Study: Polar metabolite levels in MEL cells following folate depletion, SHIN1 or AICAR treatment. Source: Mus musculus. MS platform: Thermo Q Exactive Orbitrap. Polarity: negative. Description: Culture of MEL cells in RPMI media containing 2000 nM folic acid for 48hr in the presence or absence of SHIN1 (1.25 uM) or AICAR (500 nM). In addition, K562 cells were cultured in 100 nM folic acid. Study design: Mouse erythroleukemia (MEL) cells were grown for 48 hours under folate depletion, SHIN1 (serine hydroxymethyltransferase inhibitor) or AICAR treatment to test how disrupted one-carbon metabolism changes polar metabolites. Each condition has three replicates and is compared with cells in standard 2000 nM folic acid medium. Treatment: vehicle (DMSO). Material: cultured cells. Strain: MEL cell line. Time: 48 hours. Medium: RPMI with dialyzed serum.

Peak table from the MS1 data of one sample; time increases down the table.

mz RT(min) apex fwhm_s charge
102.990 17.84 3.0e5 30 -
803.071 17.84 2.8e5 16 -
389.877 17.84 2.7e5 21 -
294.920 17.84 2.5e5 17 -
277.924 17.84 2.1e5 23 -
707.770 17.84 2.1e5 17 -
100.989 17.84 2.0e5 31 -
306.921 17.84 1.6e5 31 -
951.191 17.84 1.3e5 20 -
331.893 17.84 1.3e5 27 -
665.749 17.84 1.1e5 17 -
376.881 17.84 1.1e5 23 -
817.398 17.84 9.7e4 17 -
402.884 17.84 9.4e4 17 -
442.852 17.84 7.0e4 10 -
732.093 17.87 8.2e5 18 -
758.756 17.87 4.9e5 17 -
792.244 17.87 4.1e5 13 2
334.916 17.87 3.5e5 23 -
387.878 17.87 3.4e5 11 -
825.229 17.87 3.3e5 16 -
454.351 17.87 3.1e5 14 2
966.014 17.87 2.9e5 10 -
82.975 17.87 2.8e5 26 -
838.394 17.87 2.5e5 11 -
91.639 17.87 2.2e5 18 -
692.784 17.87 1.9e5 16 -
369.385 17.87 1.6e5 17 -
344.877 17.87 1.4e5 28 -
343.896 17.87 1.3e5 9 -
256.926 17.87 1.3e5 18 -
719.430 17.87 1.2e5 23 -
931.025 17.87 1.2e5 13 -
909.035 17.87 1.2e5 24 -
82.087 17.87 1.1e5 14 -
261.917 17.87 1.1e5 18 -
188.955 17.87 9.2e4 28 -
82.973 17.87 9.2e4 28 -
482.870 17.87 7.6e4 11 -
286.890 17.87 7.3e4 13 -
540.819 17.87 6.8e4 9 -
767.415 17.89 8.3e5 17 -
908.707 17.89 8.1e5 17 1
686.279 17.89 8.0e5 16 2
295.405 17.89 7.6e5 23 -
802.738 17.89 7.2e5 14 -
719.264 17.89 6.3e5 14 2
860.049 17.89 5.8e5 17 -
164.964 17.89 5.1e5 31 -
683.776 17.89 3.2e5 14 3
878.212 17.89 3.0e5 16 2
719.097 17.89 2.7e5 14 -
825.061 17.89 2.5e5 14 -
386.880 17.89 2.4e5 23 -
789.741 17.89 2.1e5 20 -
91.637 17.89 2.0e5 18 -
378.886 17.89 2.0e5 24 -
364.873 17.89 1.9e5 16 -
228.916 17.89 1.8e5 23 -
79.865 17.89 1.8e5 16 -
697.107 17.89 1.3e5 9 -
73.977 17.89 1.1e5 21 -
85.752 17.89 1.1e5 14 -
76.198 17.89 1.0e5 17 -
462.849 17.89 1.0e5 18 -
83.725 17.89 9.6e4 24 -
85.751 17.89 9.4e4 14 -
87.972 17.89 7.3e4 10 -
272.921 17.92 9.0e5 28 -
633.295 17.92 7.7e5 16 2
789.406 17.92 6.4e5 20 -
873.380 17.92 6.1e5 13 -
696.772 17.92 5.1e5 18 -
661.449 17.92 3.1e5 13 -
171.960 17.92 3.0e5 13 -
100.001 17.92 2.6e5 23 -
204.970 17.92 2.6e5 23 -
944.024 17.92 2.4e5 20 -
760.755 17.92 2.0e5 18 -
813.735 17.92 2.0e5 17 -
270.942 17.92 1.9e5 27 -
142.982 17.92 1.7e5 31 -
310.934 17.92 1.7e5 24 -
303.901 17.92 1.7e5 27 -
931.192 17.92 1.6e5 20 -
601.804 17.92 1.5e5 18 -
323.905 17.92 1.4e5 11 -
984.175 17.92 1.3e5 16 -
838.728 17.92 1.3e5 18 -
347.863 17.92 1.3e5 16 -
648.453 17.92 1.2e5 6 -
586.817 17.92 1.1e5 23 -
182.988 17.92 1.1e5 24 -
70.312 17.92 1.1e5 20 -
576.803 17.92 1.0e5 18 -
82.085 17.92 1.0e5 17 -
470.840 17.92 8.7e4 11 -
613.299 17.94 8.8e5 18 -
145.983 17.94 8.6e5 24 -
654.788 17.94 7.2e5 16 -
163.963 17.94 6.8e5 24 -
970.685 17.94 6.3e5 18 -
838.059 17.94 6.2e5 21 -
580.312 17.94 6.2e5 16 2
950.689 17.94 5.8e5 16 -
864.721 17.94 5.3e5 17 -
648.118 17.94 3.9e5 14 -
830.051 17.94 3.5e5 10 -
938.678 17.94 3.2e5 11 -
845.227 17.94 3.0e5 16 2
527.329 17.94 2.7e5 9 2
162.965 17.94 2.5e5 24 -
860.384 17.94 2.5e5 14 -
356.884 17.94 2.4e5 13 -
754.420 17.94 2.4e5 16 3
688.766 17.94 2.3e5 13 -
898.208 17.94 2.0e5 14 -
896.038 17.94 1.9e5 13 -
400.832 17.94 1.7e5 9 -
702.097 17.94 1.7e5 17 -
795.065 17.94 1.7e5 10 -
727.251 17.94 1.6e5 14 -
376.906 17.94 1.6e5 21 -
409.867 17.94 1.6e5 10 -
76.200 17.94 1.6e5 17 -
853.213 17.94 1.6e5 9 -
495.833 17.94 1.6e5 18 -
156.955 17.94 1.5e5 11 -
73.978 17.94 1.5e5 17 -
715.756 17.94 1.5e5 14 -
332.900 17.94 1.4e5 37 -
439.862 17.94 1.4e5 21 -
237.932 17.94 1.4e5 23 -
190.955 17.94 1.3e5 24 -
183.984 17.94 1.2e5 18 -
103.413 17.94 1.2e5 21 -
399.870 17.94 1.1e5 10 -
103.411 17.94 1.1e5 18 -
73.727 17.94 7.0e4 21 -
205.965 17.94 6.1e4 16 -
666.281 17.96 8.2e5 17 -
134.973 17.96 3.1e5 28 -
737.418 17.96 3.1e5 7 -
885.696 17.96 2.8e5 16 -
384.875 17.96 2.6e5 10 -
303.909 17.96 2.6e5 20 -
674.270 17.96 2.3e5 10 -
759.409 17.96 2.3e5 10 -
808.062 17.96 2.3e5 16 -
315.401 17.96 2.2e5 24 -
958.677 17.96 2.1e5 13 -
372.893 17.96 2.0e5 31 -
641.781 17.96 1.9e5 16 -
100.982 17.96 1.9e5 34 -
420.864 17.96 1.8e5 20 -
767.750 17.96 1.7e5 24 -
356.903 17.96 1.7e5 21 -
865.712 17.96 1.4e5 7 -
835.375 17.96 1.4e5 11 -
803.405 17.96 1.3e5 23 -
70.313 17.96 1.3e5 17 -
352.894 17.96 1.2e5 30 -
165.973 17.96 1.1e5 14 -
100.219 17.96 1.0e5 24 -
246.897 17.96 1.0e5 21 -
242.944 17.96 9.2e4 20 -
162.904 17.96 7.7e4 20 -
74.025 17.96 6.5e4 21 -
746.745 17.99 8.8e5 14 -
567.801 17.99 8.8e5 13 1
799.728 17.99 6.2e5 11 1
779.732 17.99 5.8e5 13 1
794.730 17.99 3.4e5 13 -
843.384 17.99 3.2e5 11 -
724.087 17.99 3.1e5 9 -
905.692 17.99 2.9e5 14 -
865.375 17.99 2.5e5 10 -
900.695 17.99 2.2e5 10 -
662.775 17.99 2.2e5 11 -
641.283 17.99 1.4e5 17 -
96.977 17.99 1.4e5 81 -
800.231 17.99 1.4e5 11 2
162.969 17.99 1.3e5 13 -
514.818 17.99 1.2e5 14 -
228.838 17.99 1.1e5 16 -
906.196 17.99 9.6e4 7 -
833.214 17.99 8.8e4 13 2
162.947 17.99 7.8e4 10 -
180.926 17.99 7.0e4 14 -
122.930 17.99 7.0e4 11 -
91.720 17.99 6.9e4 34 -
122.963 18.01 2.4e5 28 -
694.265 18.01 2.1e5 11 2
186.972 18.01 1.6e5 21 -
124.001 18.01 1.5e5 21 -
478.856 18.01 1.3e5 30 -
768.740 18.01 1.1e5 6 -
914.026 18.01 9.9e4 7 -
702.749 18.01 9.4e4 11 -
296.918 18.01 8.3e4 18 -
